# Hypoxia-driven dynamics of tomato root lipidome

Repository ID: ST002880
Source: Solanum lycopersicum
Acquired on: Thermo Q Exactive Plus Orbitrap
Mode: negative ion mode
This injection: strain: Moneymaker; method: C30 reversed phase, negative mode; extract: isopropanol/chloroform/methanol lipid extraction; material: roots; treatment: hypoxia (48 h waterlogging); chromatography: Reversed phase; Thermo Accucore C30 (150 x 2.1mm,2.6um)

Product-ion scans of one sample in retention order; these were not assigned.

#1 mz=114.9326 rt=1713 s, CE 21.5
```
114.933; 100
99.924; 31
68.994; 30
97.930; 9
52.990; 3
81.048; 3
```

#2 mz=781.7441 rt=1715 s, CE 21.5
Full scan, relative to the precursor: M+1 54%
```
781.744; 100
86.863; 5
69.850; 4
737.754; 3
86.857; 1
```

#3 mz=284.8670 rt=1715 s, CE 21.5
```
252.877; 100
112.984; 22
158.890; 9
284.868; 3
```

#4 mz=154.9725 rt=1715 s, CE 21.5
```
112.984; 100
60.986; 26
68.994; 15
58.990; 13
154.973; 3
101.037; 2
```

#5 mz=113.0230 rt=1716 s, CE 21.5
```
68.994; 100
```

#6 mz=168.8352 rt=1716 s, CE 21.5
```
168.835; 100
125.096; 83
71.049; 11
134.864; 8
123.081; 6
83.048; 4
166.163; 4
```

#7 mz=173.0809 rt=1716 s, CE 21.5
```
173.081; 100
111.080; 56
129.878; 28
112.984; 18
61.987; 12
78.953; 10
129.091; 7
128.880; 6
76.957; 6
122.859; 5
```

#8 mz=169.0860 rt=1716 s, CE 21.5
```
125.096; 100
169.086; 30
70.980; 22
134.864; 12
125.059; 5
97.065; 5
71.049; 5
90.904; 4
142.037; 4
75.878; 4
```

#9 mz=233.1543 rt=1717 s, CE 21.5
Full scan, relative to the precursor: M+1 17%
```
233.154; 100
138.999; 17
112.984; 8
71.080; 7
201.940; 7
200.939; 6
188.942; 4
71.084; 3
83.049; 2
201.879; 2
187.939; 2
111.012; 2
```

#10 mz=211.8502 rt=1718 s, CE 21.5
```
179.858; 100
180.858; 44
118.923; 28
211.848; 19
70.927; 6
70.923; 4
140.861; 3
62.955; 2
175.844; 2
```

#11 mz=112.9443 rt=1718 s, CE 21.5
```
68.994; 100
```

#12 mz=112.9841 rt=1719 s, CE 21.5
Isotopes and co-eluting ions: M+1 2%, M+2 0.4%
```
68.994; 100
112.984; 11
```

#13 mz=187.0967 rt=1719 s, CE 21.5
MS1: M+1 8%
```
187.097; 100
125.096; 45
159.893; 35
158.892; 26
142.897; 19
143.898; 16
99.924; 5
115.919; 5
144.921; 3
116.927; 3
59.021; 3
```

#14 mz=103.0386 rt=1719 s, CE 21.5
```
57.033; 100
61.987; 29
59.049; 26
103.039; 22
```

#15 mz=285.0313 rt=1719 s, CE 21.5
```
252.877; 100
112.984; 26
158.889; 10
104.113; 2
```

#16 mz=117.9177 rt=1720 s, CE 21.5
```
99.924; 100
117.918; 25
100.924; 15
```

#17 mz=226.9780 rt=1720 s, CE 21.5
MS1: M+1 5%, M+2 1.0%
```
112.984; 100
68.994; 7
```

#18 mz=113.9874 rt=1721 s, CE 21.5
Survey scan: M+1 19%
```
68.994; 100
69.998; 76
113.987; 18
```

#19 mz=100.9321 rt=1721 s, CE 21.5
```
100.932; 100
92.890; 2
```

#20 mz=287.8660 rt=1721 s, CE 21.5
```
255.876; 100
161.888; 11
193.816; 3
255.848; 3
255.896; 2
```

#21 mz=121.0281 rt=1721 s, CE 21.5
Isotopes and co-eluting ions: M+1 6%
```
121.028; 100
106.074; 2
94.028; 2
100.051; 2
```

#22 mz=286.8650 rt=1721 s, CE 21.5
```
254.875; 100
112.984; 15
160.888; 7
243.018; 3
56.907; 2
```

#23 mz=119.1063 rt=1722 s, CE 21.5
```
100.924; 100
61.987; 97
75.935; 42
91.882; 40
50.927; 40
```

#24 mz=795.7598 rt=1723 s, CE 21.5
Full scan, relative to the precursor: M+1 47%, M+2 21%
```
795.760; 100
751.760; 2
653.401; 2
503.812; 2
532.936; 2
98.048; 1
```

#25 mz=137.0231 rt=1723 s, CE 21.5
```
137.023; 100
93.033; 99
93.044; 52
```

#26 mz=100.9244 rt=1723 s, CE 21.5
```
100.925; 100
74.925; 4
```

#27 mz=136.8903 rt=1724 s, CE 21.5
```
136.890; 100
93.033; 9
93.044; 4
81.923; 3
63.998; 2
```

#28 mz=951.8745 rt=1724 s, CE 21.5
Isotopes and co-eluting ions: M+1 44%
```
951.875; 100
907.892; 4
947.796; 2
839.771; 2
292.326; 2
264.099; 2
```

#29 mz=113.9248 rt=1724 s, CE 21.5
```
68.994; 100
69.998; 90
113.925; 26
70.088; 21
97.930; 6
59.049; 5
70.084; 4
57.033; 3
```

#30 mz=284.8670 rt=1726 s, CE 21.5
```
252.877; 100
112.984; 21
158.889; 10
```

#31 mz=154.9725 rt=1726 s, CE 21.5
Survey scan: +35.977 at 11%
```
112.984; 100
60.986; 24
68.994; 17
58.990; 12
154.972; 3
101.037; 2
111.080; 2
```

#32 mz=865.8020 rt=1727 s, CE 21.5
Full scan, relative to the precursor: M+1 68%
```
865.801; 100
70.923; 7
70.927; 3
821.826; 3
677.125; 2
568.031; 2
406.852; 2
103.010; 1
187.198; 1
180.200; 1
```

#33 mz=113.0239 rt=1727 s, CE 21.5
```
68.994; 100
```

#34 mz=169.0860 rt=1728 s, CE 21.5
```
125.096; 100
169.086; 34
70.889; 19
70.885; 12
71.049; 10
134.864; 9
132.866; 7
125.059; 6
52.009; 5
131.867; 4
137.910; 4
```

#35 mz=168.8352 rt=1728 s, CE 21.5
```
168.835; 100
125.096; 66
71.049; 6
125.059; 5
71.045; 3
```

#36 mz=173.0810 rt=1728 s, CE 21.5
```
173.081; 100
111.080; 74
129.878; 34
112.984; 31
78.953; 12
76.958; 10
128.939; 7
93.059; 7
59.012; 7
58.971; 7
131.036; 6
61.987; 6
```

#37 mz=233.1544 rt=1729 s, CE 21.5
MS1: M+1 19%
```
233.154; 100
138.999; 19
70.927; 6
112.984; 6
188.942; 5
200.939; 5
201.940; 2
176.942; 2
83.049; 2
165.017; 2
157.885; 1
151.978; 1
```

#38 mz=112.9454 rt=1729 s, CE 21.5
```
68.994; 100
```

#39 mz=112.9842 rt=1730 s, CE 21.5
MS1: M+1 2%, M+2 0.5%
```
68.994; 100
112.984; 11
```

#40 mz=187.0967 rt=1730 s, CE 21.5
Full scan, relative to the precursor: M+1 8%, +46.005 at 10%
```
187.097; 100
125.096; 46
159.893; 32
158.892; 29
143.898; 20
142.897; 16
99.924; 5
115.919; 4
143.106; 3
144.922; 3
125.165; 3
```

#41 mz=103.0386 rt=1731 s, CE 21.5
```
57.033; 100
61.987; 30
59.049; 19
103.039; 17
59.012; 7
```

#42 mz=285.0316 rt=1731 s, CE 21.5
```
252.877; 100
112.984; 23
69.985; 13
158.889; 9
69.989; 4
68.994; 2
```

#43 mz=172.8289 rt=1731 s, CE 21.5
```
172.830; 100
111.080; 25
112.984; 12
78.953; 8
76.957; 7
129.878; 5
128.880; 5
59.012; 4
```

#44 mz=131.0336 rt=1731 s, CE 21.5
```
113.925; 100
87.044; 93
85.064; 53
99.924; 52
```

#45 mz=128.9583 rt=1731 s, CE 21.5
```
71.192; 100
71.187; 51
85.028; 48
71.196; 43
116.383; 32
```

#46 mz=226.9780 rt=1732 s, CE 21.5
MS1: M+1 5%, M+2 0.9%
```
112.984; 100
68.994; 8
```

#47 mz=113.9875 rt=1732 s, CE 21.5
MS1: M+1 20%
```
68.994; 100
69.998; 83
113.988; 16
59.049; 4
57.033; 3
97.930; 3
```

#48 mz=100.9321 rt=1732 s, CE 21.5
```
100.932; 100
90.879; 2
93.968; 2
```

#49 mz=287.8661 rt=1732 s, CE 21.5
```
255.876; 100
161.888; 11
255.848; 3
287.867; 3
255.903; 2
```

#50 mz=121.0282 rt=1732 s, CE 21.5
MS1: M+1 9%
```
121.028; 100
94.028; 3
61.987; 3
71.880; 3
73.943; 2
```

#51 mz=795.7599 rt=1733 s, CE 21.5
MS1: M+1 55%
```
795.760; 100
751.780; 2
219.033; 2
397.322; 1
188.003; 1
784.762; 1
325.055; 1
```
